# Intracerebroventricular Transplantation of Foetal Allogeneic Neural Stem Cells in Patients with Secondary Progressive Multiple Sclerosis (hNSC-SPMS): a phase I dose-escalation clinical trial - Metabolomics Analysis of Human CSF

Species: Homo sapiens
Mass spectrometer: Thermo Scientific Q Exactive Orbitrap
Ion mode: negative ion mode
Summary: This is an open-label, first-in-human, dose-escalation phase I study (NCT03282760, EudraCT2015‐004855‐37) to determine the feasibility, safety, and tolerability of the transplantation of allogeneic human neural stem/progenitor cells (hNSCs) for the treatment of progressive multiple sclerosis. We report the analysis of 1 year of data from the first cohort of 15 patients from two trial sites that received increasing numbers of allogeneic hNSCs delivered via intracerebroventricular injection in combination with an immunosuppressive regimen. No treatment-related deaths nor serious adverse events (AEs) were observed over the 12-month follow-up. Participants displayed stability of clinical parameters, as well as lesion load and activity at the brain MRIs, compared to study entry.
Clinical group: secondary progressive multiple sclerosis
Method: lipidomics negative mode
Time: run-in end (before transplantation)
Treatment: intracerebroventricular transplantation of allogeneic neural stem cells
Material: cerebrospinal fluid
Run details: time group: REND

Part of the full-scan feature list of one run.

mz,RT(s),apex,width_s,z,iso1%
403.092,151,3.5e6,12,1,29
222.679,152,4.5e5,7,-,-
460.079,152,4.5e5,3,-,-
141.016,152,2.4e5,9,-,-
239.444,152,1.5e5,7,-,-
238.672,152,1.4e5,10,-,-
923.240,153,1.1e7,4,1,85
445.085,153,3.2e6,6,1,37
521.083,153,3.1e6,4,1,52
507.121,153,2.5e6,11,-,-
497.093,153,2.5e6,5,1,41
391.073,153,1.2e6,5,1,22
543.120,153,1.1e6,5,1,33
593.123,153,9.4e5,4,1,50
524.135,153,8.5e5,5,1,31
743.139,153,8.2e5,4,1,51
815.179,153,5.2e5,3,1,71
241.039,153,4.9e5,12,-,-
317.037,153,4.1e5,5,1,24
321.050,153,3.4e5,12,1,28
524.112,153,3.4e5,11,-,-
581.104,153,3.1e5,6,-,-
535.134,153,2.8e5,5,-,-
501.087,153,2.4e5,5,1,28
611.132,153,2.4e5,3,1,60
361.260,153,2.3e5,7,1,18
683.173,153,2.3e5,3,1,41
865.216,153,2.1e5,4,1,58
834.189,153,1.3e5,3,-,-
525.078,153,1.3e5,3,-,-
833.190,153,1.2e5,4,-,-
223.028,154,1.5e8,14,-,-
239.059,154,4.8e7,14,1,1
224.028,154,1.9e7,14,1,9
225.025,154,1.6e7,14,1,3
240.058,154,5.8e6,14,1,10
519.103,154,2.1e5,5,1,52
431.033,154,2.0e5,6,1,41
438.825,154,1.9e5,14,-,-
672.100,155,3.3e5,6,-,-
673.098,155,2.8e5,5,1,41
222.684,155,1.9e5,6,-,-
228.966,155,1.1e5,8,-,-
150.008,155,8.2e5,11,-,-
222.681,155,3.1e5,9,-,-
301.006,155,2.2e5,10,1,21
223.372,155,1.7e5,6,-,-
135.047,155,1.3e5,2,-,-
529.103,155,1.1e5,7,-,-
283.264,156,5.1e6,4,1,16
645.130,156,5.0e5,3,1,46
158.974,156,2.7e5,13,-,-
449.062,156,1.9e5,20,1,45
656.160,156,1.9e5,2,-,-
745.389,156,1.7e5,4,1,61
672.149,156,1.6e5,3,1,61
655.160,156,2.4e5,3,-,-
242.061,156,1.2e5,14,-,-
365.267,156,1.1e5,4,-,-
523.061,156,1.1e5,10,-,-
447.064,158,9.6e5,18,1,38
225.007,158,6.1e5,30,-,-
241.217,158,2.5e5,30,1,18
387.097,158,5.3e5,6,1,26
141.016,159,1.9e5,11,-,-
507.086,160,4.0e5,5,1,37
223.375,161,4.5e5,8,-,-
460.094,162,1.7e5,4,-,-
575.070,162,1.5e5,4,-,-
602.089,162,1.3e5,3,-,-
449.044,162,2.0e6,6,1,32
647.109,163,6.4e5,3,1,55
377.004,163,4.4e5,6,1,28
674.128,163,4.2e5,3,1,51
603.087,163,2.0e5,5,1,50
304.964,163,1.5e5,6,-,-
695.166,163,1.5e5,4,1,45
614.131,163,1.3e5,4,1,42
655.422,163,1.1e5,4,-,-
695.312,163,5.9e5,5,1,38
525.078,163,4.6e5,5,-,-
222.678,163,2.5e5,5,-,-
419.051,163,2.2e5,5,1,26
509.064,164,2.0e5,5,1,42
239.445,164,1.4e5,8,-,-
311.099,164,3.5e5,6,1,17
729.178,164,3.3e5,2,1,74
746.169,164,2.8e5,4,1,70
581.140,164,2.8e5,4,1,42
1074.257,164,1.7e5,5,-,-
238.676,164,1.6e5,5,-,-
388.098,164,1.3e5,3,-,-
387.061,164,1.3e5,7,-,-
313.079,165,1.4e7,5,-,-
165.040,165,1.2e7,4,1,5
297.047,165,1.0e7,6,-,-
149.008,165,6.9e6,5,1,0
314.078,165,2.8e6,5,-,-
315.075,165,1.9e6,5,1,13
298.046,165,1.9e6,5,1,6
